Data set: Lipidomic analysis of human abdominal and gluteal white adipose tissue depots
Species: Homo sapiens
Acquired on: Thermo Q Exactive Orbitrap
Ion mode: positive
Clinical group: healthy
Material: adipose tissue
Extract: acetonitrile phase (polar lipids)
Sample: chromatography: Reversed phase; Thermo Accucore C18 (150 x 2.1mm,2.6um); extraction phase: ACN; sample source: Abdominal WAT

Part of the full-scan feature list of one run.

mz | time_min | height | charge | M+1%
388.3431 | 28.04 | 1.1e5 | - | -
267.2324 | 28.04 | 5.5e4 | - | -
390.3225 | 28.04 | 4.5e4 | - | -
647.3849 | 28.08 | 1.3e5 | - | -
313.0977 | 28.08 | 1.1e5 | - | -
333.3352 | 28.08 | 7.1e4 | - | -
409.3729 | 28.08 | 5.8e4 | - | -
341.2687 | 28.08 | 4.5e4 | - | -
257.1905 | 28.13 | 1.3e5 | - | -
660.2920 | 28.13 | 5.2e4 | - | -
407.2798 | 28.13 | 5.0e4 | - | -
277.1288 | 28.17 | 1.6e5 | - | -
402.8252 | 28.17 | 1.5e5 | - | -
324.2176 | 28.17 | 5.6e4 | - | -
553.7937 | 28.17 | 4.8e4 | - | -
286.9077 | 28.22 | 6.4e4 | - | -
310.2384 | 28.22 | 5.2e4 | - | -
332.9998 | 28.22 | 4.9e4 | - | -
275.2587 | 28.26 | 1.5e5 | - | -
276.8789 | 28.26 | 7.4e4 | - | -
326.3424 | 28.26 | 6.2e4 | - | -
476.3305 | 28.26 | 5.4e4 | - | -
272.2225 | 28.26 | 4.9e4 | - | -
536.8036 | 28.31 | 1.2e5 | - | -
414.8506 | 28.31 | 5.8e4 | - | -
419.8153 | 28.31 | 5.6e4 | - | -
312.2533 | 28.31 | 4.9e4 | - | -
420.3198 | 28.35 | 1.7e5 | - | -
285.2987 | 28.39 | 9.0e4 | - | -
263.1648 | 28.39 | 6.8e4 | - | -
613.5610 | 28.39 | 5.8e4 | - | -
371.8852 | 28.39 | 5.8e4 | - | -
475.4156 | 28.44 | 7.2e4 | - | -
255.1961 | 28.44 | 6.0e4 | - | -
446.3480 | 28.44 | 5.5e4 | - | -
252.2040 | 28.44 | 5.0e4 | - | -
538.8007 | 28.48 | 1.2e5 | - | -
265.2168 | 28.48 | 1.2e5 | - | -
311.2951 | 28.48 | 6.8e4 | - | -
675.4157 | 28.48 | 6.5e4 | - | -
559.5180 | 28.48 | 5.7e4 | - | -
460.7840 | 28.48 | 4.7e4 | - | -
281.2114 | 28.48 | 4.7e4 | - | -
864.7661 | 28.53 | 4.5e5 | 1 | 55
892.7974 | 28.53 | 3.3e5 | 1 | 53
447.2794 | 28.53 | 3.0e5 | - | -
866.7810 | 28.53 | 2.9e5 | 1 | 43
890.7827 | 28.53 | 2.6e5 | 1 | 57
838.7505 | 28.53 | 2.4e5 | 1 | 50
906.7771 | 28.53 | 2.1e5 | 1 | 65
836.7350 | 28.53 | 1.9e5 | 1 | 62
849.7742 | 28.53 | 1.9e5 | - | -
878.7437 | 28.53 | 1.8e5 | - | -
879.7479 | 28.53 | 1.7e5 | - | -
862.7513 | 28.53 | 1.6e5 | - | -
874.7878 | 28.53 | 1.5e5 | - | -
330.0090 | 28.53 | 1.4e5 | - | -
820.7399 | 28.53 | 1.1e5 | - | -
905.7612 | 28.53 | 1.0e5 | - | -
876.7380 | 28.53 | 9.0e4 | - | -
257.1000 | 28.53 | 8.9e4 | - | -
852.7306 | 28.53 | 7.3e4 | - | -
810.7190 | 28.53 | 7.1e4 | - | -
797.7428 | 28.53 | 6.7e4 | - | -
696.5788 | 28.53 | 6.3e4 | - | -
317.3054 | 28.53 | 5.8e4 | - | -
502.4111 | 28.53 | 5.8e4 | - | -
683.6025 | 28.53 | 5.6e4 | - | -
253.1804 | 28.57 | 1.1e5 | - | -
537.1675 | 28.57 | 9.6e4 | - | -
371.1019 | 28.57 | 8.7e4 | - | -
402.3584 | 28.57 | 6.3e4 | - | -
457.2755 | 28.57 | 6.1e4 | - | -
833.2428 | 28.57 | 5.3e4 | - | -
328.0821 | 28.62 | 2.5e5 | - | -
342.8693 | 28.62 | 2.3e5 | - | -
422.3272 | 28.62 | 1.3e5 | - | -
429.8443 | 28.62 | 9.6e4 | - | -
450.3587 | 28.62 | 8.0e4 | - | -
367.2467 | 28.62 | 6.7e4 | - | -
585.4775 | 28.62 | 6.4e4 | - | -
470.8129 | 28.66 | 1.3e5 | - | -
674.7755 | 28.66 | 9.4e4 | - | -
274.8818 | 28.66 | 9.2e4 | - | -
518.8849 | 28.66 | 4.8e4 | - | -
298.2461 | 28.70 | 5.2e4 | - | -
761.2215 | 28.75 | 6.0e4 | - | -
606.7882 | 28.79 | 1.2e5 | - | -
261.1491 | 28.79 | 6.0e4 | - | -
473.3253 | 28.79 | 5.2e4 | - | -
313.1629 | 28.79 | 5.0e4 | - | -
699.7975 | 28.84 | 8.8e4 | - | -
894.8107 | 28.84 | 6.3e4 | - | -
306.2432 | 28.84 | 6.2e4 | - | -
304.2489 | 28.84 | 5.3e4 | - | -
855.7429 | 28.84 | 5.0e4 | - | -
419.2479 | 28.88 | 2.5e5 | - | -
259.1910 | 28.88 | 1.4e5 | - | -
325.2377 | 28.88 | 6.1e4 | - | -
548.3474 | 28.88 | 5.3e4 | - | -
577.5197 | 28.88 | 5.2e4 | - | -
468.8160 | 28.97 | 1.3e5 | - | -
633.8074 | 28.97 | 6.8e4 | - | -
701.7952 | 28.97 | 5.9e4 | - | -
351.2529 | 28.97 | 5.5e4 | - | -
774.2741 | 28.97 | 5.0e4 | - | -
267.1210 | 28.97 | 5.0e4 | - | -
596.9011 | 29.01 | 6.3e4 | - | -
255.2324 | 29.10 | 1.4e5 | - | -
631.8102 | 29.10 | 1.1e5 | - | -
475.3107 | 29.10 | 8.9e4 | - | -
504.3211 | 29.10 | 6.2e4 | - | -
303.2899 | 29.10 | 5.6e4 | - | -
514.8763 | 29.15 | 6.1e4 | - | -
495.8349 | 29.24 | 1.3e5 | - | -
551.5043 | 29.24 | 1.1e5 | - | -
672.7786 | 29.24 | 1.0e5 | - | -
283.1526 | 29.24 | 6.2e4 | - | -
329.3613 | 29.24 | 6.1e4 | - | -
627.2372 | 29.24 | 6.0e4 | - | -
357.2043 | 29.24 | 5.8e4 | - | -
414.8505 | 29.24 | 5.0e4 | - | -
304.2488 | 29.24 | 4.5e4 | - | -
311.2950 | 29.28 | 5.6e4 | - | -
383.3161 | 29.28 | 5.0e4 | - | -
604.7911 | 29.32 | 1.2e5 | - | -
537.3959 | 29.32 | 6.8e4 | - | -
410.8571 | 29.37 | 4.9e5 | - | -
416.3546 | 29.37 | 8.8e4 | - | -
619.3532 | 29.37 | 8.5e4 | - | -
336.2387 | 29.37 | 6.8e4 | - | -
803.5447 | 29.37 | 6.7e4 | - | -
307.1905 | 29.37 | 6.3e4 | - | -
270.2148 | 29.37 | 6.1e4 | - | -
833.2424 | 29.37 | 5.4e4 | - | -
684.6137 | 29.37 | 5.3e4 | - | -
460.2932 | 29.37 | 5.0e4 | - | -
480.8417 | 29.41 | 2.8e5 | - | -
459.3031 | 29.41 | 8.8e4 | - | -
672.5267 | 29.41 | 8.1e4 | - | -
614.9034 | 29.41 | 5.9e4 | - | -
300.2174 | 29.41 | 4.7e4 | - | -
371.8853 | 29.46 | 6.8e4 | - | -
835.7716 | 29.46 | 6.4e4 | - | -
699.5975 | 29.46 | 6.2e4 | - | -
613.5609 | 29.46 | 6.1e4 | - | -
325.2004 | 29.46 | 5.4e4 | - | -
513.4203 | 29.50 | 1.0e5 | - | -
448.3513 | 29.50 | 7.5e4 | - | -
481.2849 | 29.50 | 6.8e4 | - | -
476.3303 | 29.50 | 5.9e4 | - | -
353.9015 | 29.50 | 5.4e4 | - | -
356.3893 | 29.55 | 6.5e4 | - | -
853.7310 | 29.55 | 6.4e4 | - | -
370.1291 | 29.59 | 1.8e5 | - | -
367.2465 | 29.59 | 6.9e4 | - | -
464.8952 | 29.59 | 4.9e4 | - | -
287.2223 | 29.63 | 1.0e5 | - | -
263.2376 | 29.63 | 9.5e4 | - | -
541.4517 | 29.63 | 8.2e4 | - | -
558.5107 | 29.63 | 6.7e4 | - | -
409.2574 | 29.63 | 6.6e4 | - | -
726.6248 | 29.63 | 5.8e4 | - | -
966.7847 | 29.68 | 5.6e4 | - | -
502.4110 | 29.68 | 5.2e4 | - | -
456.3177 | 29.68 | 5.1e4 | - | -
325.2373 | 29.68 | 4.9e4 | - | -
409.3729 | 29.68 | 4.9e4 | - | -
329.1599 | 29.72 | 6.4e4 | - | -
305.1730 | 29.72 | 6.1e4 | - | -
464.3750 | 29.72 | 5.3e4 | - | -
335.2212 | 29.77 | 8.5e4 | - | -
675.4160 | 29.77 | 6.6e4 | - | -
291.8719 | 29.77 | 6.1e4 | - | -
413.2379 | 29.77 | 5.1e4 | - | -
341.3057 | 29.81 | 1.7e5 | - | -
313.3664 | 29.81 | 1.6e5 | - | -
376.2702 | 29.81 | 1.2e5 | - | -
313.2743 | 29.86 | 3.6e5 | - | -
810.7519 | 29.86 | 8.6e4 | - | -
391.3418 | 29.86 | 6.5e4 | - | -
270.3161 | 29.86 | 6.3e4 | - | -
584.5259 | 29.90 | 8.7e4 | - | -
383.3163 | 29.90 | 5.6e4 | - | -
325.2724 | 29.90 | 5.2e4 | - | -
473.3251 | 29.90 | 4.9e4 | - | -
563.8228 | 29.94 | 1.2e5 | - | -
337.2354 | 29.94 | 1.0e5 | - | -
260.9494 | 29.94 | 8.9e4 | - | -
565.8197 | 29.94 | 7.4e4 | - | -
325.2928 | 29.94 | 7.3e4 | - | -
905.7597 | 29.94 | 6.2e4 | - | -
267.1209 | 29.94 | 5.9e4 | - | -
476.9049 | 29.94 | 5.8e4 | - | -
313.1627 | 29.99 | 5.7e4 | - | -
255.1960 | 30.03 | 7.1e4 | - | -
876.7385 | 30.03 | 6.3e4 | - | -
414.8506 | 30.03 | 5.1e4 | - | -
436.8592 | 30.08 | 6.5e4 | - | -
532.9002 | 30.08 | 6.2e4 | - | -
303.2899 | 30.08 | 6.1e4 | - | -
837.7368 | 30.08 | 5.4e4 | - | -
546.9157 | 30.12 | 7.3e4 | - | -
271.1157 | 30.12 | 7.2e4 | - | -
402.3584 | 30.12 | 5.2e4 | - | -
385.1787 | 30.17 | 6.0e4 | - | -
326.3423 | 30.17 | 5.3e4 | - | -
328.2485 | 30.21 | 7.4e4 | - | -
341.0943 | 30.21 | 6.1e4 | - | -
252.0507 | 30.25 | 9.9e4 | - | -
261.1492 | 30.25 | 6.0e4 | - | -
396.3678 | 30.30 | 2.2e5 | - | -
364.9314 | 30.30 | 6.1e4 | - | -
414.8505 | 30.30 | 5.8e4 | - | -
329.1598 | 30.30 | 5.0e4 | - | -
505.8643 | 30.34 | 2.6e5 | - | -
674.4124 | 30.34 | 1.5e5 | - | -
311.1274 | 30.34 | 5.6e4 | - | -
336.2386 | 30.39 | 5.9e4 | - | -
267.1961 | 30.43 | 4.9e5 | - | -
279.1806 | 30.43 | 9.3e4 | - | -
314.2778 | 30.43 | 8.3e4 | - | -
263.1647 | 30.43 | 6.3e4 | - | -
325.2001 | 30.43 | 5.7e4 | - | -
304.2489 | 30.43 | 5.6e4 | - | -
395.2778 | 30.43 | 5.3e4 | - | -
309.2047 | 30.48 | 2.0e5 | - | -
550.2188 | 30.48 | 9.9e4 | - | -
363.3112 | 30.48 | 9.7e4 | - | -
855.7429 | 30.48 | 5.4e4 | - | -
391.1079 | 30.52 | 1.9e5 | - | -
643.8361 | 30.52 | 7.1e4 | - | -
559.5181 | 30.52 | 5.8e4 | - | -
432.3328 | 30.56 | 7.7e4 | - | -
356.3891 | 30.56 | 6.3e4 | - | -
803.5449 | 30.56 | 6.0e4 | - | -
298.2462 | 30.56 | 5.4e4 | - | -
319.2849 | 30.61 | 1.2e5 | - | -
497.4254 | 30.61 | 1.0e5 | - | -
283.1525 | 30.61 | 7.1e4 | - | -
629.5558 | 30.61 | 7.1e4 | - | -
402.3583 | 30.61 | 5.3e4 | - | -
415.2735 | 30.65 | 3.3e5 | - | -
682.8072 | 30.65 | 2.8e5 | - | -
442.3022 | 30.65 | 2.2e5 | - | -
554.4634 | 30.65 | 8.1e4 | - | -
269.1749 | 30.65 | 6.4e4 | - | -
601.5241 | 30.65 | 5.8e4 | - | -
353.9015 | 30.65 | 5.3e4 | - | -
251.1261 | 30.65 | 4.8e4 | - | -
401.2183 | 30.70 | 1.3e5 | - | -
571.4618 | 30.70 | 1.2e5 | - | -
282.2797 | 30.70 | 6.9e4 | - | -
325.2376 | 30.74 | 5.7e4 | - | -
577.5203 | 30.74 | 5.6e4 | - | -
837.7371 | 30.74 | 5.4e4 | - | -
286.9588 | 30.79 | 2.8e5 | - | -
273.1855 | 30.79 | 2.5e5 | - | -
267.2324 | 30.79 | 5.0e4 | - | -
437.8762 | 30.83 | 3.1e5 | - | -
371.8853 | 30.83 | 5.2e4 | - | -
329.1597 | 30.87 | 5.6e4 | - | -
291.1949 | 30.92 | 8.2e4 | - | -
684.4903 | 30.92 | 6.3e4 | - | -
659.5143 | 30.92 | 6.3e4 | - | -
270.3161 | 30.92 | 6.2e4 | - | -
326.3424 | 30.92 | 5.4e4 | - | -
600.4691 | 30.96 | 1.8e5 | 1 | 40
385.2355 | 30.96 | 1.6e5 | - | -
592.5425 | 30.96 | 9.6e4 | - | -
585.4776 | 30.96 | 6.7e4 | - | -
1110.7888 | 30.96 | 5.4e4 | - | -
767.7851 | 31.01 | 7.8e4 | - | -
761.2216 | 31.01 | 5.7e4 | - | -
613.1837 | 31.01 | 4.8e4 | - | -
614.9033 | 31.05 | 7.4e4 | - | -
284.9618 | 31.10 | 2.8e5 | - | -
439.8727 | 31.10 | 1.1e5 | - | -
381.2255 | 31.10 | 9.5e4 | - | -
478.1793 | 31.10 | 8.8e4 | - | -
544.8921 | 31.10 | 6.6e4 | - | -
331.0028 | 31.14 | 4.1e5 | - | -
553.4607 | 31.14 | 1.6e5 | - | -
742.7630 | 31.14 | 8.7e4 | - | -
341.2327 | 31.14 | 5.2e4 | - | -
270.2148 | 31.18 | 6.8e4 | - | -
409.2571 | 31.18 | 5.5e4 | - | -
469.3301 | 31.23 | 2.4e5 | - | -
308.2801 | 31.23 | 1.1e5 | - | -
615.4873 | 31.23 | 9.7e4 | - | -
363.1721 | 31.23 | 6.3e4 | - | -
281.2116 | 31.23 | 5.3e4 | - | -
453.3264 | 31.27 | 1.8e5 | - | -
675.4160 | 31.27 | 7.2e4 | - | -
779.8112 | 31.27 | 5.9e4 | - | -
358.2009 | 31.27 | 5.6e4 | - | -
261.0773 | 31.32 | 1.7e5 | - | -
328.0121 | 31.32 | 1.4e5 | - | -
269.2481 | 31.32 | 1.0e5 | - | -
552.1983 | 31.32 | 1.0e5 | - | -
251.1632 | 31.32 | 9.1e4 | - | -
531.4091 | 31.32 | 6.1e4 | - | -
329.1596 | 31.32 | 5.2e4 | - | -
352.9844 | 31.36 | 8.0e4 | - | -
319.2252 | 31.36 | 7.5e4 | - | -
504.3209 | 31.36 | 6.9e4 | - | -
307.1903 | 31.36 | 6.4e4 | - | -
701.7949 | 31.36 | 5.8e4 | - | -
429.2619 | 31.41 | 1.6e5 | - | -
268.2124 | 31.41 | 1.1e5 | - | -
293.1735 | 31.41 | 9.8e4 | - | -
711.8238 | 31.41 | 7.2e4 | - | -
305.1730 | 31.41 | 6.3e4 | - | -
336.1293 | 31.45 | 3.4e5 | - | -
556.9443 | 31.45 | 1.1e5 | - | -
426.2189 | 31.45 | 8.1e4 | - | -
687.2032 | 31.45 | 7.0e4 | - | -
267.1209 | 31.45 | 6.0e4 | - | -
644.4956 | 31.49 | 1.3e5 | - | -
363.2534 | 31.49 | 1.2e5 | - | -
628.4996 | 31.49 | 1.1e5 | - | -
315.2536 | 31.49 | 1.0e5 | - | -
688.5225 | 31.49 | 8.9e4 | - | -
575.8484 | 31.49 | 8.8e4 | - | -
906.7758 | 31.49 | 6.6e4 | - | -
670.5634 | 31.49 | 6.6e4 | - | -
699.5972 | 31.49 | 6.5e4 | - | -
803.5440 | 31.49 | 6.4e4 | - | -
336.2386 | 31.49 | 6.3e4 | - | -
253.1430 | 31.49 | 5.9e4 | - | -
614.8198 | 31.54 | 3.5e5 | - | -
820.7794 | 31.54 | 1.3e5 | - | -
624.9317 | 31.54 | 9.4e4 | - | -
835.7717 | 31.54 | 6.1e4 | - | -
325.2928 | 31.54 | 5.8e4 | - | -
558.5107 | 31.54 | 5.7e4 | - | -
489.8770 | 31.58 | 1.0e5 | - | -
255.1960 | 31.58 | 7.3e4 | - | -
614.9034 | 31.58 | 7.2e4 | - | -
586.8714 | 31.58 | 7.0e4 | - | -
284.9939 | 31.63 | 1.6e5 | - | -
270.2797 | 31.63 | 1.3e5 | - | -
364.3428 | 31.63 | 1.1e5 | - | -
283.2267 | 31.63 | 7.1e4 | - | -
353.9015 | 31.63 | 6.1e4 | - | -
684.8044 | 31.67 | 2.0e5 | - | -
454.2936 | 31.67 | 1.1e5 | - | -
740.7661 | 31.67 | 1.0e5 | - | -
570.4377 | 31.67 | 9.1e4 | - | -
286.9077 | 31.67 | 7.6e4 | - | -
697.8505 | 31.67 | 5.8e4 | - | -
679.3675 | 31.67 | 5.5e4 | - | -
818.7824 | 31.72 | 1.9e5 | - | -
344.8663 | 31.72 | 1.6e5 | - | -
450.8966 | 31.72 | 1.0e5 | - | -
277.2168 | 31.72 | 9.1e4 | - | -
804.8496 | 31.72 | 6.2e4 | - | -
267.1725 | 31.76 | 1.5e5 | - | -
325.2374 | 31.76 | 5.4e4 | - | -
455.3143 | 31.80 | 1.6e5 | - | -
420.9689 | 31.80 | 1.2e5 | - | -
352.2467 | 31.80 | 5.9e4 | - | -
618.3498 | 31.85 | 2.2e5 | - | -
660.2919 | 31.85 | 7.7e4 | - | -
475.4156 | 31.85 | 6.2e4 | - | -
544.8924 | 31.85 | 6.0e4 | - | -
546.8324 | 31.89 | 4.0e5 | - | -
709.8262 | 31.89 | 1.8e5 | - | -
281.1738 | 31.89 | 1.4e5 | - | -
518.8844 | 31.89 | 8.4e4 | - | -
627.2378 | 31.89 | 6.5e4 | - | -
481.2843 | 31.89 | 6.2e4 | - | -
616.8169 | 31.94 | 2.2e5 | - | -
336.3114 | 31.94 | 1.0e5 | - | -
432.3326 | 31.94 | 6.8e4 | - | -
1168.7483 | 31.94 | 6.2e4 | - | -
750.7948 | 31.98 | 2.4e5 | - | -
385.1548 | 31.98 | 1.9e5 | - | -
283.2638 | 31.98 | 1.8e5 | - | -
886.7691 | 31.98 | 1.5e5 | - | -
469.3940 | 31.98 | 1.1e5 | - | -
488.3595 | 31.98 | 8.3e4 | - | -
299.1474 | 31.98 | 7.3e4 | - | -
1090.7307 | 31.98 | 6.5e4 | - | -
325.2000 | 31.98 | 6.2e4 | - | -
270.2146 | 31.98 | 5.6e4 | - | -
293.1966 | 32.03 | 1.4e5 | - | -
252.1892 | 32.03 | 1.3e5 | - | -
464.9124 | 32.03 | 9.3e4 | - | -
289.1781 | 32.03 | 8.7e4 | - | -
808.7528 | 32.03 | 7.6e4 | - | -
282.2797 | 32.03 | 7.3e4 | - | -
537.3961 | 32.03 | 7.0e4 | - | -
436.8593 | 32.03 | 6.5e4 | - | -
613.5608 | 32.03 | 6.0e4 | - | -
888.7669 | 32.07 | 1.2e5 | - | -
311.2569 | 32.07 | 1.2e5 | - | -
478.9282 | 32.07 | 1.0e5 | - | -
1022.7446 | 32.07 | 9.0e4 | - | -
532.9002 | 32.07 | 7.3e4 | - | -
